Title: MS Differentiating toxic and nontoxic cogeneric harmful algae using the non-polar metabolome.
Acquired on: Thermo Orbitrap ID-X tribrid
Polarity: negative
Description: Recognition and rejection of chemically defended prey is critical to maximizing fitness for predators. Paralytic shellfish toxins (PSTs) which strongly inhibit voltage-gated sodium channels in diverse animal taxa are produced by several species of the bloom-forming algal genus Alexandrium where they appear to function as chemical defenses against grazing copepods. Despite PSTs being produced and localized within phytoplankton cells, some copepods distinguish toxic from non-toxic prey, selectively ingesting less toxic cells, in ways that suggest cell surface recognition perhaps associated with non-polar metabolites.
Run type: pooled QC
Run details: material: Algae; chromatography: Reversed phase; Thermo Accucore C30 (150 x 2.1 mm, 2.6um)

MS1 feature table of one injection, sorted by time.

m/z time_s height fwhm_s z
192.989 202 1.2e5 7 -
677.572 202 1.1e5 6 -
874.606 202 9.4e4 18 -
819.538 203 2.5e5 4 1
1095.633 203 1.8e5 4 1
1001.514 203 1.3e5 6 1
625.422 203 1.2e5 5 1
855.488 203 3.8e5 4 1
691.479 203 3.4e5 7 1
607.530 203 2.0e5 10 1
693.494 203 1.9e5 4 -
984.839 203 1.9e5 3 1
993.664 203 1.3e5 4 1
1576.008 203 1.2e5 2 1
582.518 203 1.2e5 9 -
725.500 203 1.0e5 7 -
591.535 203 9.9e4 5 -
651.484 204 4.8e5 5 1
981.580 204 3.9e5 6 1
842.579 204 3.8e5 5 1
458.397 204 3.3e5 4 -
1183.909 204 2.9e5 3 1
159.975 204 2.0e5 4 -
299.099 204 1.8e5 9 -
652.479 204 1.7e5 3 -
619.530 204 1.3e5 7 -
653.572 204 1.1e5 7 -
691.588 204 1.0e5 4 1
707.583 204 1.0e5 8 1
847.569 204 9.6e4 6 1
827.785 204 4.2e5 3 1
800.485 204 1.7e5 5 1
293.176 204 1.4e5 6 -
1006.578 204 1.4e5 4 1
817.511 204 1.3e5 6 -
791.543 204 1.1e5 3 -
687.469 204 9.7e4 3 -
665.572 204 9.5e4 9 -
467.411 205 3.2e5 4 1
509.395 205 3.0e5 4 1
949.535 205 2.7e5 4 1
686.477 205 1.6e5 3 -
323.013 205 1.2e5 8 -
241.011 205 1.2e5 3 -
683.419 205 1.1e5 4 -
1565.964 205 1.1e5 24 -
635.525 205 9.6e4 7 -
174.956 205 9.3e4 6 -
595.530 206 3.7e5 6 1
861.585 206 2.8e5 5 1
689.463 206 2.6e5 4 1
744.482 206 2.5e5 3 1
773.500 206 2.4e5 5 1
1010.854 206 2.1e5 3 1
878.600 206 1.9e5 4 1
792.563 206 1.6e5 4 1
680.430 206 1.3e5 3 -
675.484 206 1.3e5 6 1
654.487 206 1.0e5 3 -
345.104 206 1.0e5 7 -
971.554 206 9.6e4 4 1
204.989 206 9.1e4 11 -
735.615 206 8.8e4 8 -
300.992 206 8.6e4 6 -
565.520 206 5.3e5 4 1
664.516 206 4.6e5 3 1
453.395 206 3.5e5 9 1
621.546 206 2.6e5 6 1
602.446 206 2.0e5 3 -
509.495 206 1.6e5 3 -
903.886 206 1.3e5 2 -
679.588 206 1.2e5 9 -
693.604 206 1.1e5 6 -
565.483 206 9.8e4 8 -
435.007 206 9.3e4 6 -
769.562 206 9.1e4 2 -
813.516 207 4.5e5 5 1
579.535 207 3.3e5 4 1
792.527 207 2.2e5 6 1
493.427 207 2.1e5 13 -
743.487 207 2.1e5 4 -
868.595 207 2.0e5 4 1
933.502 207 2.0e5 2 -
437.400 207 1.5e5 6 -
627.484 207 1.3e5 3 -
170.833 207 9.5e4 7 -
937.219 207 5.5e5 5 1
578.523 207 1.6e5 7 -
697.449 207 1.2e5 3 1
609.546 208 1.5e5 7 1
1615.031 208 1.2e5 2 -
834.474 208 3.7e5 6 -
577.520 209 4.4e5 6 -
1015.529 209 2.9e5 4 1
173.435 209 1.7e5 10 -
649.577 209 9.7e4 8 -
628.461 209 3.2e5 6 1
771.546 209 2.2e5 3 -
759.491 209 2.0e5 3 -
173.436 209 1.9e5 8 -
1553.956 209 1.8e5 4 1
809.490 209 1.4e5 4 -
1437.981 209 1.2e5 3 1
763.468 209 9.9e4 5 -
805.503 209 9.6e4 4 1
772.559 209 9.0e4 5 -
836.573 210 5.0e5 6 1
1632.005 210 5.0e5 5 1
1145.683 210 3.8e5 3 1
640.461 210 2.0e5 4 1
721.450 210 1.7e5 4 1
225.008 210 1.6e5 5 -
1602.058 210 1.5e5 5 1
1403.971 210 1.5e5 3 1
1161.892 210 1.4e5 4 1
1600.044 210 1.2e5 4 -
595.494 210 1.1e5 11 -
1537.048 210 9.7e4 4 -
705.471 211 3.2e5 4 1
813.481 211 3.0e5 5 1
730.475 211 2.6e5 4 1
869.558 211 1.6e5 5 -
748.514 211 1.2e5 5 1
812.485 211 1.2e5 3 -
1632.069 211 1.2e5 3 1
1237.778 211 1.1e5 2 1
1596.094 211 9.9e4 2 -
1366.976 211 3.5e5 3 1
999.498 211 2.6e5 3 1
877.580 211 2.0e5 4 -
1515.000 211 1.1e5 3 -
231.932 212 1.6e5 11 -
1386.981 212 1.4e5 2 -
848.520 212 1.3e5 3 -
199.805 212 1.5e5 2 -
891.530 212 9.1e4 6 -
1557.990 212 8.5e4 3 -
794.506 213 4.9e5 3 1
957.579 213 4.6e5 4 1
1625.101 213 3.7e5 3 1
849.585 213 1.7e5 6 1
467.422 213 1.2e5 3 -
794.542 213 9.6e4 4 1
1551.065 213 8.8e4 2 -
734.483 213 1.9e5 2 -
839.532 213 1.2e5 4 1
1495.060 213 1.2e5 3 1
934.542 213 1.2e5 4 -
625.422 213 9.4e4 3 -
869.543 214 3.5e5 4 1
1764.235 214 2.6e5 4 1
894.588 214 1.4e5 5 1
1504.151 214 9.9e4 3 1
637.479 215 5.7e5 6 1
1634.192 215 3.6e5 3 1
972.603 215 2.9e5 4 1
842.561 215 1.7e5 5 1
1052.151 215 8.9e4 2 -
165.041 216 5.4e5 4 -
223.029 216 3.2e5 4 -
314.078 216 3.0e5 4 -
240.060 216 1.9e5 3 -
1050.152 216 1.7e5 3 -
387.097 216 1.7e5 4 -
731.487 216 3.9e5 6 1
297.047 216 1.0e5 3 -
1019.222 217 1.9e5 4 1
653.442 217 1.2e5 3 -
259.002 217 1.1e5 18 -
654.477 217 1.7e5 7 -
766.524 217 1.1e5 5 1
930.632 217 8.8e4 3 -
669.495 218 9.7e4 4 -
837.498 218 3.0e5 4 1
800.589 218 2.5e5 4 1
804.584 218 2.0e5 4 1
697.449 218 1.8e5 4 1
523.511 218 1.4e5 7 1
759.482 218 1.2e5 4 -
789.529 218 8.7e4 4 -
864.546 219 2.7e5 6 1
727.515 219 1.8e5 9 -
905.544 219 1.6e5 5 1
949.507 219 1.1e5 7 1
538.348 219 8.9e4 4 -
659.445 219 8.6e4 4 -
551.506 219 5.2e5 11 1
1017.577 219 4.5e5 4 1
917.546 219 3.0e5 5 1
999.498 219 2.9e5 4 1
679.458 219 2.8e5 4 1
439.416 219 2.3e5 10 1
633.429 219 2.2e5 7 1
696.542 219 1.9e5 4 1
660.461 219 1.8e5 6 -
551.469 219 1.1e5 7 -
949.534 219 9.6e4 9 1
801.516 219 9.2e4 3 -
826.533 219 8.9e4 4 -
1259.701 220 3.1e5 5 1
